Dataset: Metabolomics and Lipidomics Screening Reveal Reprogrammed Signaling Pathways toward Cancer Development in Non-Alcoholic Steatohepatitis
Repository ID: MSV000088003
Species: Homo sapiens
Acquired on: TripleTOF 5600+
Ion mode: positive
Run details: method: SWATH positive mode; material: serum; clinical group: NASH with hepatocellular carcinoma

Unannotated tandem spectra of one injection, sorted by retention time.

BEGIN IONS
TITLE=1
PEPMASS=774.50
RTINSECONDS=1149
772.478 37
771.496 24
771.372 30
769.341 31
767.548 24
767.497 30
766.559 34
766.428 38
765.475 33
764.363 42
762.225 25
761.403 41
760.228 66
759.580 26
759.448 30
759.218 65
758.514 25
758.230 100
757.444 47
756.541 32
755.333 25
754.392 35
753.478 64
752.604 26
752.522 53
752.436 31
751.574 30
391.212 25
END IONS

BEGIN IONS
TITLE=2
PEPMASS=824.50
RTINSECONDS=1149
821.596 57
820.565 76
819.458 49
817.463 45
817.394 34
816.485 36
815.651 36
815.586 40
814.386 34
813.554 36
812.535 45
811.537 66
810.557 100
810.392 45
809.467 85
808.395 56
808.259 34
807.436 86
806.553 57
806.391 49
805.538 41
805.389 45
804.532 43
803.590 37
803.432 38
802.527 41
801.484 69
517.245 42
END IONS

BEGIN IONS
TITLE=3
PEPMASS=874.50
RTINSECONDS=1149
870.567 31
869.546 72
868.619 31
867.483 27
867.369 53
866.513 28
865.482 30
863.516 53
861.551 31
861.473 31
860.505 31
859.381 28
858.538 33
857.577 36
856.524 31
855.579 28
855.362 34
854.569 100
853.633 31
852.543 37
851.434 29
778.341 28
676.418 31
654.139 30
562.340 32
546.351 26
541.283 28
517.265 25
END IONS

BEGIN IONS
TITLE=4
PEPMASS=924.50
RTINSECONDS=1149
922.552 74
922.005 97
921.590 42
920.535 100
919.529 74
916.507 41
915.104 27
913.471 52
912.539 34
911.496 38
909.500 36
908.490 31
907.273 31
906.559 26
906.372 48
906.226 29
905.734 31
905.495 51
904.560 31
902.526 31
901.458 46
868.246 27
742.360 40
674.411 27
563.333 40
562.340 37
551.254 37
470.577 27
END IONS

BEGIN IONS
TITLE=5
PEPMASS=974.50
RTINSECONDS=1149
971.628 43
970.634 38
970.530 35
970.178 20
969.548 37
968.713 21
966.543 48
965.565 40
964.579 72
964.498 22
963.568 100
963.021 34
961.531 25
960.629 36
960.173 22
958.519 21
956.545 24
955.541 22
954.510 21
953.484 40
952.450 26
951.446 26
950.467 24
710.351 22
562.331 36
559.279 20
547.236 20
528.299 19
END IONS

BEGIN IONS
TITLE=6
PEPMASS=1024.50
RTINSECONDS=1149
1022.585 19
1021.513 7
1019.624 8
1018.505 11
1015.517 9
1012.569 12
1012.402 8
1011.980 11
1011.618 17
1011.521 24
1010.604 7
1009.601 49
1009.487 9
1008.597 38
1007.596 100
1007.125 14
1006.686 9
1006.583 8
1006.522 20
1005.853 11
1005.626 8
1004.442 10
1003.605 14
1001.634 8
621.252 8
562.341 26
557.235 8
547.236 10
END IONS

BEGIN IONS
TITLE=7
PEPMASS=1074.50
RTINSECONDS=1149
1072.502 20
1071.692 10
1071.562 20
1070.658 8
1069.651 21
1067.673 18
1067.629 13
1065.629 11
1064.373 8
1063.563 8
1061.500 10
1060.631 10
1060.343 10
1059.657 10
1057.689 28
1057.514 10
1055.637 9
1055.431 13
1054.671 19
1054.529 12
1053.826 10
1053.657 13
1053.586 27
1052.614 51
1051.609 100
1050.591 10
563.336 12
562.327 31
END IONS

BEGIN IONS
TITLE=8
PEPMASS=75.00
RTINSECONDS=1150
73.068 7
72.082 6
72.041 8
70.064 13
69.044 24
67.054 8
66.042 4
61.028 11
60.076 4
60.054 7
59.048 100
56.050 4
55.053 10
53.037 11
53.001 6
51.025 5
END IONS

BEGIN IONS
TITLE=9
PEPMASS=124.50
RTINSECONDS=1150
122.094 14
121.029 36
120.079 8
119.086 13
119.045 11
118.086 100
117.073 13
114.094 12
111.087 9
109.069 11
108.080 21
107.072 10
93.058 12
93.034 9
91.055 9
79.053 12
78.036 18
77.038 16
73.066 28
72.082 19
70.066 10
65.039 49
61.030 9
59.073 14
59.049 34
58.066 69
55.054 10
51.023 9
END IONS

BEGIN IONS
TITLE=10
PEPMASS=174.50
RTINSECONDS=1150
171.105 14
170.104 16
164.142 15
163.121 15
163.038 22
161.094 13
159.157 14
158.153 100
157.081 17
154.066 15
152.141 13
149.118 20
149.024 68
146.088 13
135.103 15
135.042 43
133.063 18
120.084 13
118.083 13
117.065 14
107.085 13
105.070 19
103.051 16
102.090 15
93.067 25
77.039 13
73.064 27
59.047 15
END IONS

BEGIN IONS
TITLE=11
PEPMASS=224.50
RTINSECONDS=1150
221.187 11
220.183 42
219.179 16
217.105 18
209.151 10
207.166 14
206.161 18
205.159 100
179.103 15
177.130 11
160.073 10
159.068 30
153.070 10
150.028 11
149.024 83
145.102 11
141.001 10
133.101 12
130.077 11
129.068 15
121.027 16
95.082 11
93.067 13
91.052 13
81.068 12
69.069 11
67.052 10
57.068 15
END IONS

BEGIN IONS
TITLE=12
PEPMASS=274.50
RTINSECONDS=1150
270.279 4
256.301 6
205.087 10
150.026 16
149.023 100
121.029 5
57.069 5
END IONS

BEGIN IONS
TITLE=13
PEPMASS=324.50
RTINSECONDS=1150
320.225 12
319.223 62
318.266 13
317.110 29
312.321 13
309.234 13
307.226 11
305.242 14
304.294 52
302.156 12
301.143 25
297.241 14
295.224 13
289.217 11
281.243 24
280.232 19
279.228 100
240.269 33
163.075 17
147.112 12
147.078 35
145.099 11
133.098 14
119.083 14
112.895 16
95.085 13
91.053 27
81.068 12
END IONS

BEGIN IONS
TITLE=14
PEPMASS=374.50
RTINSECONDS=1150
371.107 20
365.274 55
363.256 22
361.222 40
359.262 20
356.388 40
355.274 33
355.070 23
353.257 29
349.274 41
347.255 35
341.253 24
335.263 39
331.260 48
329.246 27
317.246 34
305.247 34
299.160 34
279.227 42
259.153 82
221.156 33
199.074 22
185.081 98
163.074 46
161.131 21
149.022 100
129.017 73
112.894 22
END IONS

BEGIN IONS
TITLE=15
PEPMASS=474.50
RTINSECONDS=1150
471.328 19
469.225 16
465.352 47
464.342 44
463.345 100
461.332 65
459.306 38
457.234 35
451.320 33
447.341 47
447.125 24
446.125 19
445.339 41
445.123 50
443.321 20
437.333 23
431.331 21
429.340 35
429.092 31
428.325 20
427.319 21
419.319 23
405.337 23
387.321 32
341.020 56
277.220 17
221.085 18
147.064 17
END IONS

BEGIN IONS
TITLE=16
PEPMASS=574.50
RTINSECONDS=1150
572.351 9
571.323 25
570.334 11
569.426 9
569.304 13
568.382 8
567.329 11
566.344 13
565.346 33
565.212 11
564.332 26
563.333 49
563.208 30
562.325 100
561.321 21
560.304 12
559.391 14
557.368 10
557.270 16
555.237 11
553.394 8
535.397 9
525.271 10
517.385 10
504.258 9
503.251 22
403.145 16
147.078 10
END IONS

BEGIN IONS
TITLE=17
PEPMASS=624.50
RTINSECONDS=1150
621.426 17
620.425 18
619.393 19
618.390 21
617.377 28
616.180 23
615.341 32
614.454 19
614.337 17
613.330 19
613.188 46
612.402 17
612.184 68
611.299 35
611.179 68
610.180 100
609.444 18
609.372 36
609.285 18
608.366 22
607.387 32
605.343 16
603.397 25
603.340 17
601.374 18
601.284 22
356.071 33
355.071 73
END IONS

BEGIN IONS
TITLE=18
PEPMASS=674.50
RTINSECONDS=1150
669.310 25
668.435 29
666.437 47
665.460 37
665.388 27
664.477 44
663.417 70
662.444 48
661.416 55
659.390 67
658.474 48
657.387 55
656.451 26
655.410 61
654.417 100
653.320 26
652.457 28
651.387 53
641.439 23
562.323 22
461.366 91
443.355 43
430.085 24
429.093 37
373.156 23
355.069 26
341.017 30
165.091 58
END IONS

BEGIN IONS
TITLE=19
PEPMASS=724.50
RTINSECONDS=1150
722.489 37
721.364 39
719.477 28
718.523 34
716.429 41
713.317 78
712.430 65
711.405 60
710.445 32
709.494 77
709.421 49
708.495 69
707.430 44
706.390 56
705.441 39
705.401 28
704.370 35
703.532 56
703.324 28
702.492 100
702.395 51
701.367 28
691.424 28
665.317 31
562.320 30
320.722 31
227.203 46
184.074 28
END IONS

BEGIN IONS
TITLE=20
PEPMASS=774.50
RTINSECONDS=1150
774.503 39
771.501 39
770.459 35
769.467 45
768.613 35
767.458 97
766.572 46
766.449 35
765.398 62
764.477 66
762.232 38
761.373 46
761.215 73
760.217 73
759.398 38
759.228 66
758.464 38
758.220 100
757.256 50
755.420 58
754.430 86
753.476 94
752.502 94
751.442 34
575.471 52
501.276 38
399.178 53
184.070 40
END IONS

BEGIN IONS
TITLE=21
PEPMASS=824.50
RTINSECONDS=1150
820.472 46
817.465 54
816.570 41
816.467 39
815.444 48
813.479 43
812.583 52
812.449 66
811.548 100
810.560 86
809.473 61
808.614 41
808.484 54
807.563 45
807.466 54
807.339 43
806.473 59
805.038 52
803.588 40
802.956 50
800.476 40
795.500 36
779.507 35
525.250 77
519.259 45
505.136 38
485.195 42
355.069 35
END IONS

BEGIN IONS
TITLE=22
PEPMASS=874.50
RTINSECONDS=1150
871.545 34
870.588 52
869.552 83
867.405 32
866.530 43
865.584 50
862.506 50
861.468 37
858.543 36
858.384 39
856.148 39
855.572 84
855.391 32
854.582 100
853.512 39
852.487 66
851.578 34
850.627 37
776.576 46
738.357 35
718.387 52
662.428 38
660.425 42
658.442 38
562.322 52
557.283 34
546.345 37
523.275 33
END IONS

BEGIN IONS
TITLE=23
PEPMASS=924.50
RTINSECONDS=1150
922.981 38
922.016 100
921.518 33
920.534 37
919.523 68
919.279 28
916.619 58
914.561 28
909.279 49
907.550 38
903.565 31
903.444 38
901.485 50
900.543 28
826.264 28
824.268 28
812.289 41
770.317 29
766.316 30
752.379 25
750.340 33
569.324 25
567.301 33
563.329 27
563.210 41
562.321 55
539.250 44
525.272 30
END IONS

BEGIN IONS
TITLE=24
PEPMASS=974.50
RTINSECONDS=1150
972.627 22
971.691 14
970.602 21
969.639 27
966.529 20
965.568 30
965.469 27
964.561 46
963.570 100
962.558 23
960.708 14
960.509 14
959.436 16
958.545 21
957.497 22
955.532 25
954.565 37
953.526 15
952.539 21
795.310 14
698.352 13
696.372 15
694.398 17
690.407 15
680.408 17
562.327 31
555.246 15
547.345 14
END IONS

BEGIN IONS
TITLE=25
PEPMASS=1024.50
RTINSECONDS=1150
1019.525 12
1018.046 10
1017.633 14
1017.522 12
1016.594 17
1014.610 10
1013.715 8
1013.466 8
1012.643 9
1012.579 8
1011.630 8
1010.719 11
1010.598 30
1009.598 19
1008.595 57
1007.594 100
1006.665 12
1005.596 16
1003.559 19
1002.628 14
1001.647 24
1000.512 10
962.149 11
569.340 13
563.332 18
563.215 16
562.328 21
546.357 11
END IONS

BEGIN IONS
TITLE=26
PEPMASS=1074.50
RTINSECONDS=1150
1074.515 14
1072.649 8
1072.521 22
1071.495 12
1069.937 14
1069.642 11
1069.512 12
1067.601 9
1066.378 11
1065.679 14
1064.424 9
1063.478 9
1061.569 9
1060.530 9
1059.551 12
1058.589 9
1057.527 11
1055.435 11
1054.857 12
1054.825 9
1053.599 47
1052.629 63
1051.618 100
1050.651 9
944.183 11
942.196 11
562.325 24
557.265 10
END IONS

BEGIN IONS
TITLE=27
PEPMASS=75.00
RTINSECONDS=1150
73.067 5
72.081 7
70.066 8
69.046 12
61.030 5
60.080 7
60.051 7
59.050 100
55.054 14
53.038 10
53.002 19
51.021 4
END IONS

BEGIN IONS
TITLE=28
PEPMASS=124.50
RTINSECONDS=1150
122.094 36
121.087 9
121.027 55
120.081 11
119.079 11
118.086 100
115.050 9
114.089 17
109.009 13
108.079 22
106.066 10
100.073 9
93.057 23
92.047 10
91.053 14
89.058 11
80.051 10
79.054 11
77.038 17
73.064 42
72.082 21
66.042 12
65.038 61
59.072 26
59.048 58
58.063 79
58.029 8
55.053 11
END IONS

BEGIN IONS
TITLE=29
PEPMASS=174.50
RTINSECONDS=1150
170.098 19
165.074 15
163.125 13
163.043 17
162.112 19
161.102 12
158.156 100
158.101 19
157.095 16
156.088 15
151.106 16
150.029 25
149.025 70
142.075 17
135.101 18
135.045 22
133.102 11
133.065 12
128.063 17
121.031 21
107.050 12
106.064 12
102.091 14
93.068 15
79.055 11
73.065 16
65.039 13
58.065 11
END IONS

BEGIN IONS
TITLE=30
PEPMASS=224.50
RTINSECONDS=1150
222.119 13
221.182 11
220.184 29
217.108 15
214.092 12
209.151 11
207.169 21
206.163 20
205.160 100
179.111 16
177.128 16
177.056 14
175.149 11
165.059 18
159.066 21
149.025 94
145.102 15
141.003 15
133.101 12
131.088 11
129.073 14
121.030 14
119.087 14
95.086 15
93.073 11
91.056 14
73.065 12
57.069 12
END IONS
